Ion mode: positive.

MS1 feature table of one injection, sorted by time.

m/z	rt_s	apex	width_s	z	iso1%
619.596	971	7.3e1	50	-	-
565.546	971	6.8e1	3	-	-
621.610	971	6.7e1	34	-	-
539.538	971	5.6e1	20	-	-
496.486	971	5.4e1	9	-	-
659.612	971	3.8e1	7	-	-
141.982	971	3.7e1	4	-	-
470.473	971	2.9e1	3	-	-
516.454	971	2.2e1	5	-	-
678.683	971	6.4e1	8	-	-
338.340	971	6.1e1	3	-	-
542.554	971	4.7e1	5	-	-
399.294	971	2.4e1	5	-	-
591.563	972	5.9e1	7	-	-
633.617	972	5.0e1	7	-	-
413.275	972	3.7e1	4	-	-
593.574	972	6.9e1	6	-	-
603.563	972	5.7e1	15	-	-
570.595	972	4.1e1	4	-	-
670.617	972	4.1e1	4	1	68
746.726	972	2.7e1	4	1	56
450.393	972	1.7e1	4	-	-
838.828	972	1.6e1	6	-	-
661.630	973	4.6e1	5	-	-
129.986	973	2.4e1	6	-	-
634.890	973	2.3e1	4	-	-
186.151	973	1.9e1	5	-	-
609.607	973	7.1e1	21	-	-
565.555	973	6.1e1	4	-	-
649.636	973	5.9e1	5	-	-
549.521	973	5.4e1	13	-	-
528.537	973	4.5e1	7	-	-
511.510	973	3.1e1	4	-	-
657.617	973	3.0e1	5	-	-
734.772	973	2.8e1	6	-	-
498.901	973	2.7e1	4	-	-
103.960	973	2.7e1	6	-	-
170.101	973	1.3e1	5	-	-
635.630	974	6.2e1	11	-	-
666.683	974	5.9e1	10	-	-
553.554	974	5.4e1	11	-	-
633.608	974	5.4e1	13	-	-
572.504	974	4.1e1	4	-	-
492.449	974	2.9e1	6	-	-
742.717	974	2.6e1	5	-	-
326.877	974	2.0e1	3	-	-
442.437	974	1.4e1	3	-	-
577.544	974	5.8e1	6	-	-
677.663	974	4.0e1	8	-	-
653.672	974	3.3e1	5	-	-
766.703	974	1.4e1	3	-	-
595.601	975	7.1e1	5	-	-
430.916	975	5.7e1	10	-	-
706.712	975	4.6e1	4	-	-
661.644	975	4.5e1	9	-	-
665.667	975	4.3e1	6	-	-
698.662	975	3.7e1	6	-	-
626.560	975	3.3e1	4	-	-
507.460	975	2.7e1	4	-	-
140.993	975	2.3e1	5	-	-
141.987	975	2.0e1	5	-	-
658.625	975	6.8e1	18	-	-
583.599	975	4.9e1	9	-	-
506.476	975	3.9e1	4	-	-
494.462	975	3.9e1	4	-	-
726.673	975	2.1e1	3	-	-
103.953	975	2.0e1	3	-	-
186.149	975	1.9e1	4	-	-
454.440	975	1.9e1	6	-	-
435.316	975	1.5e1	5	-	-
768.745	975	1.5e1	5	-	-
700.668	976	4.7e1	11	-	-
670.631	976	4.3e1	4	-	-
718.706	976	4.1e1	9	-	-
362.924	976	3.9e1	4	-	-
434.321	976	3.3e1	4	-	-
756.724	976	2.7e1	4	-	-
566.882	976	2.6e1	7	-	-
115.084	976	2.0e1	5	-	-
449.370	976	1.9e1	5	-	-
663.458	976	1.8e1	4	-	-
664.670	976	6.8e1	6	-	-
623.626	976	6.0e1	3	-	-
265.964	976	5.3e1	12	-	-
634.153	976	4.8e1	3	-	-
561.506	976	3.9e1	5	-	-
513.520	976	2.6e1	10	-	-
635.143	976	2.5e1	4	-	-
504.451	976	2.4e1	8	-	-
750.774	976	2.3e1	5	-	-
605.886	976	2.2e1	2	-	-
486.500	976	2.2e1	3	-	-
499.504	976	2.2e1	4	-	-
145.953	976	2.0e1	5	-	-
452.417	976	1.5e1	8	-	-
408.334	976	1.4e1	5	-	-
741.871	976	1.1e1	4	-	-
560.515	977	7.2e1	43	-	-
702.697	977	4.6e1	7	-	-
482.469	977	3.8e1	7	1	48
468.460	977	2.5e1	8	-	-
731.695	977	2.3e1	4	-	-
102.092	977	2.1e1	9	-	-
141.000	977	1.6e1	5	-	-
579.563	977	6.7e1	20	-	-
546.502	977	6.2e1	2	-	-
520.484	977	5.3e1	33	-	-
603.548	977	5.1e1	4	-	-
532.474	977	4.5e1	6	-	-
639.664	977	3.8e1	4	-	-
714.686	977	3.4e1	4	-	-
655.567	977	2.8e1	5	-	-
497.492	977	2.7e1	6	-	-
355.277	977	2.5e1	10	-	-
543.471	977	1.7e1	4	-	-
688.669	978	6.2e1	23	-	-
672.643	978	5.8e1	6	-	-
611.635	978	4.5e1	4	-	-
598.603	978	4.3e1	5	-	-
514.527	978	3.4e1	9	-	-
531.373	978	1.6e1	3	-	-
534.501	978	6.5e1	5	-	-
565.554	978	5.6e1	6	-	-
480.446	978	3.9e1	9	-	-
532.488	978	3.8e1	6	-	-
627.561	978	3.0e1	5	-	-
469.928	978	2.6e1	8	-	-
529.555	978	2.1e1	6	-	-
357.263	978	1.1e1	5	-	-
533.484	979	2.9e1	11	-	-
464.421	979	1.7e1	6	-	-
510.502	979	6.7e1	14	-	-
577.550	979	5.5e1	5	-	-
647.617	979	4.9e1	9	-	-
702.676	979	4.7e1	8	-	-
570.588	979	4.5e1	9	-	-
587.518	979	3.7e1	9	-	-
139.988	979	3.6e1	7	-	-
530.465	979	2.9e1	7	-	-
407.333	979	2.8e1	10	-	-
466.441	979	2.4e1	4	-	-
136.022	979	1.8e1	5	-	-
756.704	979	1.7e1	5	-	-
664.673	980	6.5e1	10	-	-
146.982	980	5.0e1	28	-	-
338.345	980	4.4e1	8	-	-
511.502	980	3.7e1	8	-	-
523.495	980	3.7e1	9	-	-
587.530	980	3.6e1	9	-	-
746.740	980	3.3e1	7	-	-
186.153	980	1.9e1	3	-	-
639.527	980	1.5e1	6	-	-
149.931	980	1.4e1	4	-	-
401.290	980	1.1e1	5	-	-
595.598	980	6.5e1	4	-	-
569.586	980	4.6e1	7	-	-
184.984	980	3.9e1	7	-	-
484.488	980	3.9e1	9	-	-
470.469	980	3.1e1	17	-	-
454.440	980	2.2e1	4	-	-
715.677	980	2.1e1	7	-	-
551.530	981	5.3e1	7	-	-
579.554	981	6.7e1	5	-	-
512.521	981	6.0e1	4	-	-
547.499	981	3.8e1	8	-	-
720.719	981	3.3e1	5	-	-
511.514	981	2.6e1	4	-	-
141.984	981	1.7e1	6	-	-
595.586	982	6.3e1	3	-	-
614.560	982	5.9e1	6	-	-
692.701	982	5.9e1	17	-	-
672.638	982	5.7e1	6	1	64
656.605	982	5.1e1	5	-	-
680.698	982	4.8e1	6	-	-
542.558	982	4.2e1	8	-	-
659.614	982	4.1e1	3	-	-
535.496	982	4.1e1	17	-	-
105.955	982	1.5e1	10	-	-
690.683	982	6.1e1	9	-	-
498.498	982	4.9e1	14	-	-
677.676	982	4.4e1	6	-	-
640.669	982	3.5e1	3	-	-
689.673	982	3.4e1	4	-	-
527.536	982	2.8e1	17	-	-
726.677	982	2.6e1	3	-	-
504.458	982	2.5e1	5	-	-
613.640	982	1.9e1	6	-	-
710.639	982	1.8e1	3	-	-
304.978	982	1.5e1	3	-	-
485.494	982	1.3e1	7	-	-
674.655	983	7.1e1	17	1	52
665.681	983	4.0e1	7	-	-
684.631	983	3.7e1	3	-	-
498.904	983	3.4e1	6	-	-
103.957	983	3.1e1	7	-	-
517.438	983	1.8e1	6	-	-
491.438	983	1.5e1	5	-	-
581.575	983	7.0e1	4	-	-
512.512	983	6.5e1	4	-	-
642.592	983	6.2e1	20	-	-
